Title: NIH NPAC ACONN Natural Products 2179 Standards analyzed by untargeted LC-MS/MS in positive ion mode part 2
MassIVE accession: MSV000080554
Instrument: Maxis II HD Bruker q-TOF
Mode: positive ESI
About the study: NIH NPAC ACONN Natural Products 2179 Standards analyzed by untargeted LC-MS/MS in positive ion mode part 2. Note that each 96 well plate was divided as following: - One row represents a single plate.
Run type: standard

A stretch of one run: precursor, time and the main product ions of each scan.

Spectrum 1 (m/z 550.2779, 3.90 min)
M/Z	I
474.262	100
550.276	32
475.268	21
383.212	7
365.202	4
384.209	4
456.252	4
366.202	3
475.199	2
400.221	2
226.090	2
368.183	2
474.187	2
457.256	1

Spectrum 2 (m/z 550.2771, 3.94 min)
M/Z	I
474.264	100
550.282	31
475.268	21
383.206	10
365.195	6
456.256	4
368.182	3
384.208	2
442.237	2
366.197	2
240.100	2
476.266	2
457.260	1
340.183	1

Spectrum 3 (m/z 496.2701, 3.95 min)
M/Z	I
402.244	100
420.257	71
200.107	46
133.101	45
91.052	32
226.123	27
264.138	23
159.116	21
119.085	20
107.085	19
403.249	18
376.230	18
145.101	17
177.079	17

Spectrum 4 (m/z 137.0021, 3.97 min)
M/Z	I
95.009	100
86.990	62
95.998	60
86.002	38
104.016	32
77.989	17
99.006	14
103.013	7
87.996	7
125.013	7
89.999	6
85.950	6
96.997	6
86.026	6

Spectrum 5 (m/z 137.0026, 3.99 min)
M/Z	I
95.009	100
86.994	89
104.015	36
95.999	29
86.002	16
77.988	14
116.006	13
88.000	7
125.012	7
97.004	6
108.008	6
118.945	5
109.987	5
103.899	5

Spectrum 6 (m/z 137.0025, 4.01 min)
M/Z	I
95.010	100
86.992	83
104.016	52
96.000	48
86.002	47
77.987	27
96.999	9
105.000	8
108.013	7
100.992	5
105.017	5
101.998	5
118.952	5
126.014	5

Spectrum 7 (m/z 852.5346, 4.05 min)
M/Z	I
852.539	100
316.229	17
346.235	11
232.168	7
86.095	7
218.155	7
121.066	5
119.087	5
298.220	5
159.118	4
199.152	4
233.172	4
774.510	4
477.298	4

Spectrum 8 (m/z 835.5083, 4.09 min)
M/Z	I
835.513	100
435.286	71
195.065	33
436.290	18
417.276	13
191.179	13
193.050	13
401.237	10
133.101	8
119.084	6
316.226	6
232.171	5
330.246	5
218.154	4

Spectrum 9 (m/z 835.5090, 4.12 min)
M/Z	I
835.515	100
435.287	93
195.064	27
193.049	21
401.234	18
119.086	15
436.286	13
133.102	12
191.181	11
400.251	8
232.175	8
417.274	8
221.083	7
175.148	6

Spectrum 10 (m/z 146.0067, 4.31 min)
M/Z	I
95.008	100
104.015	93
96.005	73
86.992	24
108.959	21
136.932	20
116.934	17
123.963	17
133.944	16
79.017	13
116.893	11
102.951	6

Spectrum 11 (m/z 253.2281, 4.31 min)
M/Z	I
253.228	100
188.929	28
170.916	26
177.898	20
195.911	16
155.895	15
192.919	11
158.942	10
211.946	9
102.047	8
172.913	8
124.935	8
160.940	7
141.926	7

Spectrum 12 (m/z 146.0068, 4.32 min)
M/Z	I
104.017	100
95.009	74
96.000	31
76.997	29
90.948	27
134.924	27
86.001	22
117.913	20
100.942	19
90.928	18
86.995	18
123.962	18
105.014	14
108.957	13

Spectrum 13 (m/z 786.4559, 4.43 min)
M/Z	I
401.234	100
786.460	57
195.065	56
398.234	52
193.049	23
402.238	21
383.222	20
386.234	18
191.180	18
399.236	10
133.101	9
189.163	7
384.224	6
768.447	6

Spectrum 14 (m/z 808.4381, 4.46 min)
M/Z	I
808.441	100
600.269	1
424.216	1
732.425	1
423.214	1
321.679	1
239.848	1
356.279	1

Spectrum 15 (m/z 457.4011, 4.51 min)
M/Z	I
240.233	100
457.402	57
241.235	15
240.198	10
128.071	9
146.082	8
345.279	6
110.061	6
226.215	4
183.176	4
109.102	4
241.199	3
127.080	3
258.209	2

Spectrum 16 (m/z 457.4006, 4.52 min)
M/Z	I
240.232	100
457.399	38
128.071	12
146.082	8
110.059	7
345.281	6
241.237	6
226.221	5
327.267	5
183.174	4
86.058	4
85.100	3
109.101	3
226.195	3

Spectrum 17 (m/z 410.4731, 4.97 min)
M/Z	I
410.472	100
294.246	13
210.186	6
194.154	4
152.109	4
295.244	3
126.132	2
288.764	2
195.163	2
181.159	2
81.068	2
352.428	2
125.117	1
408.306	1

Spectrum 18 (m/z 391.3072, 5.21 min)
M/Z	I
391.308	100
149.024	17
79.020	10
150.027	2
117.074	2
167.034	1
75.026	1
95.017	1
97.035	1
115.134	1
332.118	1
254.861	1
80.999	1
81.069	1

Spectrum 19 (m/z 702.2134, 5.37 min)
M/Z	I
299.062	100
355.072	93
225.043	81
371.103	62
285.010	56
223.064	50
359.027	46
429.091	41
91.057	38
167.056	27
73.046	27
445.121	26
300.063	23
356.072	22

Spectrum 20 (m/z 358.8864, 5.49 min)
M/Z	I
153.960	100
298.879	100
270.884	54
288.895	35
170.959	33
316.892	30
280.870	29
193.868	24
137.926	22
152.945	22
163.954	21
155.954	20
281.872	19
140.953	18

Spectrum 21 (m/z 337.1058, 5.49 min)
M/Z	I
337.103	100
154.967	16
200.089	15
71.082	11
296.320	11
83.087	11
218.869	10
155.994	9
95.085	9
250.851	9
267.272	9
140.913	8
247.917	8
97.062	8

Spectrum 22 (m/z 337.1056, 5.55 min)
M/Z	I
142.053	100
97.059	94
121.100	71
267.268	53
308.888	53
112.040	51
140.954	49
152.953	49
170.953	47
229.903	47
236.874	43
182.077	41
258.280	40
156.961	39

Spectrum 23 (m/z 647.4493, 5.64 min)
M/Z	I
647.451	100
535.325	13
423.202	4
536.337	2
537.331	2
405.194	2
517.325	2
247.199	1
109.102	1
339.194	1
189.008	1
104.008	1
393.117	1
587.559	1

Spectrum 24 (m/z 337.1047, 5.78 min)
M/Z	I
337.108	100
152.953	21
124.944	16
170.962	14
190.942	11
79.012	10
169.970	10
181.084	10
131.006	9
165.158	9
219.910	9
197.060	9
155.990	8
171.078	8

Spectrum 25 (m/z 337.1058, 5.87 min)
M/Z	I
337.105	100
154.977	21
170.961	20
198.962	18
165.981	15
152.950	13
206.065	13
288.225	11
148.993	10
279.155	9
299.119	9
123.087	9
153.994	9
111.092	7

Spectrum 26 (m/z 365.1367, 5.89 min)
M/Z	I
365.135	100
300.878	29
172.957	9
272.886	6
304.884	5
318.962	5
342.010	5
124.942	4
302.881	4
228.846	4
308.908	4
296.002	3
192.953	3
170.959	3

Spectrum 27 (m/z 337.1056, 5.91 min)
M/Z	I
337.103	100
83.084	19
165.986	18
152.956	12
153.950	10
251.007	9
294.319	9
154.963	8
172.961	8
126.930	8
180.933	8
276.978	7
132.938	7
303.305	7

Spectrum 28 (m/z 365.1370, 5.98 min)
M/Z	I
365.137	100
300.878	12
159.944	12
282.867	10
141.064	8
272.881	7
135.084	6
212.863	6
159.979	6
143.914	5
228.877	5
277.095	5
172.813	5
231.092	4

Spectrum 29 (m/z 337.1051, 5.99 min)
M/Z	I
337.106	100
152.955	19
180.950	16
215.126	12
137.130	11
127.024	10
164.034	10
205.078	8
290.178	8
172.081	8
170.963	8
277.988	8
166.939	7
154.970	7

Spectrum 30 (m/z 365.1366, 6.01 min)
M/Z	I
365.138	100
300.884	28
154.946	20
272.885	9
153.960	7
318.896	6
139.921	5
144.931	5
287.706	5
224.984	4
290.901	4
351.998	4
230.894	4
156.967	4

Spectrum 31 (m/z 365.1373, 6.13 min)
M/Z	I
365.134	100
300.875	23
282.872	10
196.873	8
159.946	8
272.889	6
168.945	6
286.309	5
243.102	5
172.960	5
318.844	4
121.958	4
158.937	4
145.985	4

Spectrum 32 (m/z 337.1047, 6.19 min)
M/Z	I
337.103	100
152.952	48
154.948	19
119.083	12
87.042	12
101.006	11
130.066	10
215.962	9
277.027	8
155.971	8
158.965	8
212.949	7
122.943	7
148.956	7

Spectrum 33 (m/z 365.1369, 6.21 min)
M/Z	I
365.133	100
300.875	28
172.958	7
187.942	7
125.943	7
318.887	7
282.929	6
183.067	6
90.973	6
182.891	5
211.878	5
304.871	5
231.205	5
187.917	5

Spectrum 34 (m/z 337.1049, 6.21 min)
M/Z	I
337.104	100
155.985	22
154.963	21
232.993	19
180.948	19
107.089	15
296.321	12
104.908	12
132.985	11
155.003	11
111.079	11
132.944	10
276.978	10
274.985	10

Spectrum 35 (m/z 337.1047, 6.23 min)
M/Z	I
337.106	100
182.943	12
249.881	10
143.978	9
137.936	8
184.889	8
176.984	8
196.973	8
198.956	7
160.945	7
154.967	7
212.962	7
188.022	7
134.959	7

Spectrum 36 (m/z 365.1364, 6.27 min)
M/Z	I
365.133	100
300.877	25
243.097	15
155.956	10
318.890	10
254.864	9
242.883	8
272.874	6
256.862	5
77.940	5
250.971	5
165.003	5
157.098	5
141.918	5

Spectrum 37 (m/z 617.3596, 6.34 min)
M/Z	I
219.176	100
203.143	29
617.365	22
220.180	18
336.124	18
163.112	10
338.118	9
320.088	8
259.168	8
389.167	6
332.094	6
319.129	4
456.512	4
388.159	4

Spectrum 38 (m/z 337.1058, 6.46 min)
M/Z	I
337.104	100
272.901	14
180.945	14
198.962	13
276.983	11
194.990	9
231.066	9
112.000	9
156.989	9
211.869	9
233.133	8
156.079	8
210.869	6
232.991	6

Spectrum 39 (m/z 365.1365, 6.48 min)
M/Z	I
365.136	100
300.882	27
326.998	13
318.899	11
256.888	7
158.971	7
118.968	7
198.004	6
252.883	6
187.944	5
323.126	5
154.945	5
172.965	5
272.854	5

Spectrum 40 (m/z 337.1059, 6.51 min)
M/Z	I
337.104	100
122.941	20
170.963	17
154.967	17
180.937	12
152.951	10
136.038	10
182.947	9
251.052	8
129.991	7
335.165	7
123.089	7
122.924	7
132.984	6

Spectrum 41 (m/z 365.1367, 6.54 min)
M/Z	I
365.136	100
300.880	15
272.884	11
282.864	7
330.131	6
157.945	5
130.160	5
301.856	5
196.903	5
252.999	4
261.888	4
161.040	4
132.918	4
206.873	4

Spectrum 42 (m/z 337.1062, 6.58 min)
M/Z	I
337.105	100
278.976	17
230.963	15
132.939	14
277.119	9
278.108	9
166.128	8
79.023	8
153.986	8
170.958	8
180.949	7
157.014	7
330.673	7
153.959	7

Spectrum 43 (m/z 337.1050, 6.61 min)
M/Z	I
337.106	100
154.969	22
203.025	18
152.951	18
256.172	17
153.073	16
105.960	16
104.917	15
195.172	15
232.998	14
155.991	14
153.952	13
276.991	13
180.949	11

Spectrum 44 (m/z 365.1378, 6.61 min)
M/Z	I
365.137	100
300.877	23
105.031	17
301.881	12
162.997	11
161.020	7
230.970	6
160.932	6
190.991	6
207.872	6
239.049	6
282.865	6
222.872	5
156.942	5

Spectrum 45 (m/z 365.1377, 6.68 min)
M/Z	I
365.136	100
300.878	28
272.887	9
155.953	8
105.042	6
227.844	6
153.957	5
113.106	5
180.944	5
131.161	4
104.924	4
137.009	4
161.022	4
172.943	4

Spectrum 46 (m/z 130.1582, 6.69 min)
M/Z	I
130.158	100
118.966	25

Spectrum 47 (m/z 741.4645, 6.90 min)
M/Z	I
663.454	100
495.266	85
607.393	70
439.204	60
551.331	45
664.458	35
383.140	31
496.269	19
327.079	19
608.398	17
440.209	15
552.333	11
147.119	6
251.047	6

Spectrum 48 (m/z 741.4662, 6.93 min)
M/Z	I
663.460	100
495.267	92
439.206	92
607.395	80
551.333	49
383.144	37
664.462	37
496.275	35
608.397	24
327.074	21
552.335	16
440.208	15
307.113	9
384.142	6

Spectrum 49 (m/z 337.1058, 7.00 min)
M/Z	I
337.106	100
132.989	11
180.951	8
95.088	8
277.146	7
224.077	6
154.967	6
184.974	6
198.955	5
212.963	5
281.177	4

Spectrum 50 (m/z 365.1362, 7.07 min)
M/Z	I
365.136	100
243.104	21
290.898	12
254.078	9
296.227	9
103.131	9
311.769	9
326.986	9
162.996	8
157.934	8
300.887	8
198.220	7
229.947	7
297.008	7

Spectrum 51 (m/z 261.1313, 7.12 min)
M/Z	I
261.134	100
154.948	9
79.021	7
105.045	7
164.107	6
170.994	5
156.963	4
166.958	4
161.093	4
194.011	4
228.054	4
159.077	4
132.047	4
172.955	4

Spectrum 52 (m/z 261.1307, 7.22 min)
M/Z	I
261.132	100
170.996	12
145.071	8
218.094	6
172.952	6
104.909	5
143.083	4
127.055	4
251.909	4
124.936	4
200.065	4
234.183	4
165.071	3
132.940	3

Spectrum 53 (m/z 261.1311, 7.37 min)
M/Z	I
261.130	100
170.995	27
105.029	7
156.959	7
154.946	6
123.954	5
162.051	5
230.051	4
123.043	4
107.050	4
124.937	4
161.088	4
77.933	4
152.949	4

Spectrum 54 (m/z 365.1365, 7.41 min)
M/Z	I
365.136	100
326.993	7
300.868	6
257.853	6
319.042	5
135.967	5
336.986	5
228.958	5
252.882	5
290.896	5
163.002	4
243.095	4
188.941	3
282.126	3

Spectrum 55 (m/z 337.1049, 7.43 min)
M/Z	I
337.107	100
132.987	21
169.026	16
128.140	11
272.073	11
152.951	9

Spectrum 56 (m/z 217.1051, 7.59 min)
M/Z	I
217.104	100
80.947	12
152.947	5

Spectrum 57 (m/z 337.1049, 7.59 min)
M/Z	I
337.106	100
254.135	14
196.933	12
149.058	11
187.999	10
279.159	8
174.985	7
132.986	7
154.945	7
124.037	7
253.128	7
114.036	6
269.137	6
135.002	6

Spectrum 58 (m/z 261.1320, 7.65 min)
M/Z	I
261.130	100
131.091	5
238.003	5
115.056	5
105.049	5
153.995	4
146.076	4
164.101	4
172.953	3
133.063	3
178.122	3
194.015	3
156.960	3
128.056	3

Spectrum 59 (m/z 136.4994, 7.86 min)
M/Z	I
95.009	100
86.993	62
95.998	61
104.014	39
77.987	23
86.002	23
125.011	12
74.012	7
116.007	6
100.944	4
87.928	4
92.950	3
78.010	3
108.958	3

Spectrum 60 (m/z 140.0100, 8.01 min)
M/Z	I
97.007	100
99.003	73
124.965	30
78.998	27
80.993	12
109.009	10
125.969	8
117.006	8
108.975	7
101.997	7
96.000	7
125.000	6
122.984	6
116.972	6

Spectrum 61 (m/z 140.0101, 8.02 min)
M/Z	I
97.007	100
99.003	65
78.997	34
124.965	32
80.990	27
101.993	11
125.970	9
126.969	8
107.965	6
122.953	6
111.094	6
98.003	5
110.007	5
119.011	5

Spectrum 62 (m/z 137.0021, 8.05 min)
M/Z	I
95.009	100
86.992	69
95.999	65
104.014	42
86.003	28
77.986	25
116.005	9
125.011	7
76.996	6
87.998	6
102.951	5
105.003	5
87.928	4
134.920	4

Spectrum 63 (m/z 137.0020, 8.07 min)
M/Z	I
95.009	100
95.999	70
86.993	52
104.013	40
86.003	34
77.988	28
116.005	8
76.998	7
99.006	5
108.956	5
72.936	4
107.001	4
88.001	4
74.975	3

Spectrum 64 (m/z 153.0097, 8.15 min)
M/Z	I
97.007	100
78.996	45
140.979	31
110.019	27
141.017	24
118.016	22
123.009	22
90.947	19
108.959	15
87.905	15
88.995	14
120.941	14
104.994	14
122.970	13

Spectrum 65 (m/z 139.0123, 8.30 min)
M/Z	I
97.007	100
78.996	34
115.017	9
79.021	6
122.970	5
99.005	5
88.991	5
108.989	4
86.985	4
123.978	4
104.956	4
95.009	4
80.994	3
73.939	3

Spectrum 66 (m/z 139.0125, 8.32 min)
M/Z	I
97.007	100
78.997	41
122.969	14
79.021	14
108.993	10
88.992	7
86.995	4
76.963	4
104.013	4
101.993	4
120.988	4
118.015	3
123.977	3
135.951	3

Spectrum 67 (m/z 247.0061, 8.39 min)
M/Z	I
159.006	100
187.002	72
186.929	45
143.011	39
171.906	35
143.984	33
168.915	29
125.002	25
168.991	21
153.894	17
140.997	15
90.901	12
166.994	8
189.914	7

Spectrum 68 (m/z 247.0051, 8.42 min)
M/Z	I
159.007	100
187.002	81
186.928	75
143.983	68
171.905	56
168.990	44
143.010	42
153.893	28
168.917	24
140.996	24
189.913	17
125.003	16
204.939	11
90.902	11

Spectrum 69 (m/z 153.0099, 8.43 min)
M/Z	I
97.007	100
104.995	28
123.007	26
78.997	24
141.016	23
101.014	23
140.980	17
110.018	17
118.018	15
141.987	15
150.963	13
109.010	12
106.976	11
139.002	11

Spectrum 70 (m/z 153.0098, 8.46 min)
M/Z	I
97.006	100
78.996	51
123.008	40
140.980	35
110.017	29
104.995	29
141.988	28
141.017	24
79.020	24
108.988	21
118.020	20
90.947	20
101.010	14
109.011	12
